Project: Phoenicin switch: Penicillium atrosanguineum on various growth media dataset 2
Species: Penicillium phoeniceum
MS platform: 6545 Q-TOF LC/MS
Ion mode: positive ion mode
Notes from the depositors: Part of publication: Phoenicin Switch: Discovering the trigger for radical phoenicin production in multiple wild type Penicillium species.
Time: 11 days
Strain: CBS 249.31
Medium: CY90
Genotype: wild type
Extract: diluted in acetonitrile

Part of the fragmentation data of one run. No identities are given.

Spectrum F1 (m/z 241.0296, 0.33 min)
m/z 46.9870, Int. 16
m/z 62.9825, Int. 100
m/z 104.9912, Int. 32
m/z 120.9877, Int. 6
m/z 131.0068, Int. 10
m/z 144.9893, Int. 34
m/z 223.0209, Int. 19

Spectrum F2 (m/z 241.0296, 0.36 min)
m/z 62.9823, Int. 100
m/z 104.9956, Int. 20
m/z 131.0077, Int. 19
m/z 144.9875, Int. 39
m/z 156.9855, Int. 16

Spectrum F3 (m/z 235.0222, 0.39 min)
m/z 110.0731, Int. 20
m/z 162.1012, Int. 7
m/z 163.1060, Int. 8
m/z 203.0544, Int. 100

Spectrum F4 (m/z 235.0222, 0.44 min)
m/z 70.0661, Int. 15
m/z 110.0725, Int. 100
m/z 126.0542, Int. 25
m/z 128.0699, Int. 25
m/z 203.0543, Int. 92
m/z 203.1678, Int. 20
m/z 217.1346, Int. 21

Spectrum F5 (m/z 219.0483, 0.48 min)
m/z 74.0240, Int. 32
m/z 95.0101, Int. 100
m/z 95.0219, Int. 24
m/z 123.0031, Int. 89
m/z 132.0544, Int. 13
m/z 160.0721, Int. 42

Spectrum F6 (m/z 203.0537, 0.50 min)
m/z 70.0641, Int. 12
m/z 86.0984, Int. 5
m/z 114.0936, Int. 9
m/z 143.1061, Int. 10
m/z 181.2308, Int. 3
m/z 182.9658, Int. 15
m/z 203.0534, Int. 100

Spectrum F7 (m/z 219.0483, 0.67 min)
m/z 44.0584, Int. 23
m/z 73.0286, Int. 5
m/z 98.9432, Int. 15
m/z 101.0089, Int. 13
m/z 123.0035, Int. 100
m/z 123.0648, Int. 5
m/z 136.9312, Int. 19
m/z 154.9656, Int. 20
m/z 187.0844, Int. 13
m/z 201.0354, Int. 23
m/z 219.0493, Int. 94

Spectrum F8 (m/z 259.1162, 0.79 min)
m/z 84.0814, Int. 5
m/z 114.9679, Int. 6
m/z 129.1036, Int. 11
m/z 147.1113, Int. 8
m/z 194.9271, Int. 4
m/z 203.0690, Int. 4
m/z 219.0486, Int. 3
m/z 231.0665, Int. 8
m/z 259.1160, Int. 100

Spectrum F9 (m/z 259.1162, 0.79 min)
m/z 100.9782, Int. 100
m/z 129.1029, Int. 44
m/z 147.0819, Int. 95
m/z 151.0740, Int. 47
m/z 161.1958, Int. 9
m/z 185.0616, Int. 95
m/z 191.0332, Int. 75
m/z 231.0661, Int. 40
m/z 250.8701, Int. 30
m/z 259.1160, Int. 20

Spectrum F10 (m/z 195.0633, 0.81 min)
m/z 56.9650, Int. 56
m/z 69.0321, Int. 35
m/z 70.0663, Int. 10
m/z 71.0481, Int. 37
m/z 80.9716, Int. 4
m/z 84.9590, Int. 100
m/z 98.9749, Int. 53
m/z 126.9709, Int. 22

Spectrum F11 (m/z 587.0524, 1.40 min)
m/z 56.9643, Int. 20
m/z 70.0638, Int. 11
m/z 147.0176, Int. 8
m/z 149.0204, Int. 6
m/z 200.9857, Int. 14
m/z 213.0231, Int. 14
m/z 229.0172, Int. 82
m/z 241.0171, Int. 100
m/z 257.0116, Int. 64
m/z 269.0116, Int. 9
m/z 276.0639, Int. 5
m/z 285.0061, Int. 37
m/z 294.9955, Int. 7
m/z 297.0067, Int. 17
m/z 297.9532, Int. 5
m/z 313.0006, Int. 55
m/z 369.0759, Int. 8
m/z 420.9595, Int. 7

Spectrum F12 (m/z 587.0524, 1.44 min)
m/z 186.9998, Int. 4
m/z 241.0148, Int. 1
m/z 285.0023, Int. 2
m/z 297.0359, Int. 2
m/z 313.0027, Int. 25
m/z 313.0333, Int. 23
m/z 450.0738, Int. 2
m/z 463.0494, Int. 1
m/z 487.0939, Int. 1
m/z 525.0818, Int. 14
m/z 526.1790, Int. 1
m/z 543.0891, Int. 100
m/z 543.3143, Int. 1
m/z 544.0970, Int. 4
m/z 569.0372, Int. 2
m/z 569.0702, Int. 2
m/z 570.0765, Int. 2
m/z 587.0502, Int. 42

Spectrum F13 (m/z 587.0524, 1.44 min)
m/z 56.9649, Int. 10
m/z 151.0868, Int. 11
m/z 176.9846, Int. 7
m/z 197.0270, Int. 8
m/z 200.9859, Int. 15
m/z 213.0289, Int. 6
m/z 225.9933, Int. 10
m/z 229.0171, Int. 100
m/z 241.0173, Int. 83
m/z 257.0122, Int. 74
m/z 266.9976, Int. 13
m/z 269.0151, Int. 13
m/z 285.0076, Int. 31
m/z 294.9911, Int. 9
m/z 297.0055, Int. 13
m/z 313.0026, Int. 62
m/z 364.0734, Int. 6
m/z 515.0853, Int. 12

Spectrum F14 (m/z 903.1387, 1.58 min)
m/z 40.9533, Int. 8
m/z 149.0204, Int. 35
m/z 219.0278, Int. 2
m/z 331.0714, Int. 10
m/z 337.0293, Int. 20
m/z 351.0803, Int. 7
m/z 387.0443, Int. 4
m/z 435.0594, Int. 3
m/z 463.0633, Int. 100

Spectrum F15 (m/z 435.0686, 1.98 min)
m/z 243.9817, Int. 18
m/z 347.0451, Int. 17
m/z 379.0830, Int. 4
m/z 407.0779, Int. 14
m/z 435.0664, Int. 100

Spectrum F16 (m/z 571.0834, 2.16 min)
m/z 249.0894, Int. 12
m/z 285.1859, Int. 22
m/z 346.0738, Int. 11
m/z 375.9885, Int. 11
m/z 413.2050, Int. 100
m/z 413.2564, Int. 3
m/z 457.0893, Int. 20
m/z 525.0776, Int. 11
m/z 535.0561, Int. 19

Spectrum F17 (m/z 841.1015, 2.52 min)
m/z 309.0806, Int. 4
m/z 341.0653, Int. 4
m/z 433.0589, Int. 4
m/z 500.0322, Int. 6
m/z 638.1373, Int. 4
m/z 713.1291, Int. 3
m/z 714.1298, Int. 3
m/z 729.1186, Int. 3
m/z 741.1284, Int. 7
m/z 757.1180, Int. 8
m/z 760.1331, Int. 4
m/z 785.1101, Int. 29
m/z 786.1084, Int. 6
m/z 797.1123, Int. 5
m/z 813.1044, Int. 100
m/z 813.5549, Int. 3
m/z 814.1141, Int. 8
m/z 841.1006, Int. 76

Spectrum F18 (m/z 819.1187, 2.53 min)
m/z 297.0767, Int. 8
m/z 313.0706, Int. 11
m/z 314.0785, Int. 6
m/z 315.0876, Int. 18
m/z 341.0662, Int. 100
m/z 342.0671, Int. 5
m/z 369.0634, Int. 6
m/z 431.0405, Int. 5
m/z 449.0453, Int. 6
m/z 557.1050, Int. 4
m/z 569.1100, Int. 8
m/z 585.1064, Int. 4
m/z 613.0968, Int. 32
m/z 614.0984, Int. 5
m/z 745.1165, Int. 9
m/z 763.1293, Int. 14
m/z 773.1137, Int. 21
m/z 791.1175, Int. 6

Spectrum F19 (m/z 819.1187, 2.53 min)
m/z 235.0718, Int. 5
m/z 271.0246, Int. 6
m/z 271.0623, Int. 10
m/z 285.0771, Int. 5
m/z 286.0829, Int. 4
m/z 297.0778, Int. 12
m/z 299.0526, Int. 5
m/z 313.0724, Int. 15
m/z 315.0829, Int. 6
m/z 341.0658, Int. 100
m/z 381.0984, Int. 5
m/z 403.0441, Int. 9
m/z 407.0378, Int. 5
m/z 431.0399, Int. 7
m/z 539.1019, Int. 4
m/z 585.1038, Int. 8
m/z 613.1022, Int. 7
m/z 745.1175, Int. 5

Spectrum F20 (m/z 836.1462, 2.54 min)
m/z 269.0804, Int. 12
m/z 285.0772, Int. 5
m/z 286.0829, Int. 11
m/z 297.0743, Int. 9
m/z 299.0587, Int. 5
m/z 313.0727, Int. 17
m/z 314.0791, Int. 12
m/z 315.0853, Int. 10
m/z 341.0665, Int. 100
m/z 342.0674, Int. 8
m/z 375.0501, Int. 5
m/z 431.0407, Int. 7
m/z 530.1193, Int. 6
m/z 569.1125, Int. 5
m/z 613.0982, Int. 14
m/z 717.1253, Int. 6
m/z 745.1139, Int. 8
m/z 773.1121, Int. 5

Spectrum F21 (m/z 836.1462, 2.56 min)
m/z 315.0867, Int. 19
m/z 341.0645, Int. 100
m/z 342.0725, Int. 4
m/z 369.0621, Int. 7
m/z 431.0397, Int. 4
m/z 512.1063, Int. 3
m/z 559.1208, Int. 3
m/z 569.1029, Int. 5
m/z 613.0951, Int. 22
m/z 745.1167, Int. 10
m/z 757.1145, Int. 4
m/z 763.1274, Int. 12
m/z 773.1104, Int. 21
m/z 774.1173, Int. 3
m/z 791.1203, Int. 8
m/z 801.0921, Int. 3
m/z 819.1167, Int. 11
m/z 836.1461, Int. 52

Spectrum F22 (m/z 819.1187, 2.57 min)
m/z 187.0745, Int. 9
m/z 205.0139, Int. 8
m/z 243.0710, Int. 8
m/z 269.0797, Int. 15
m/z 286.0806, Int. 12
m/z 297.0748, Int. 19
m/z 299.0540, Int. 16
m/z 311.0522, Int. 9
m/z 313.0696, Int. 20
m/z 341.0651, Int. 100
m/z 393.0583, Int. 8
m/z 403.0430, Int. 11
m/z 449.0478, Int. 9
m/z 529.1081, Int. 10
m/z 567.0931, Int. 17
m/z 613.0935, Int. 13
m/z 727.1015, Int. 9
m/z 745.1131, Int. 9

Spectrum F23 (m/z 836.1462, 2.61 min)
m/z 245.0473, Int. 4
m/z 269.0834, Int. 4
m/z 285.0722, Int. 4
m/z 286.0827, Int. 11
m/z 297.0766, Int. 6
m/z 313.0712, Int. 10
m/z 314.0788, Int. 7
m/z 315.0883, Int. 9
m/z 341.0650, Int. 100
m/z 342.0678, Int. 6
m/z 381.0971, Int. 3
m/z 431.0394, Int. 8
m/z 541.1172, Int. 4
m/z 567.0918, Int. 3
m/z 585.1017, Int. 6
m/z 613.0994, Int. 13
m/z 717.1221, Int. 4
m/z 745.1169, Int. 5

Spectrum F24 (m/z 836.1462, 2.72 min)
m/z 129.0712, Int. 8
m/z 205.0137, Int. 5
m/z 245.0793, Int. 7
m/z 286.0817, Int. 9
m/z 297.0745, Int. 9
m/z 299.0559, Int. 8
m/z 313.0726, Int. 11
m/z 341.0638, Int. 100
m/z 389.0250, Int. 6
m/z 403.0478, Int. 7
m/z 431.0378, Int. 6
m/z 432.0362, Int. 5
m/z 540.1110, Int. 5
m/z 557.1027, Int. 6
m/z 613.0849, Int. 11
m/z 717.1158, Int. 9
m/z 745.1061, Int. 8
m/z 773.1086, Int. 6
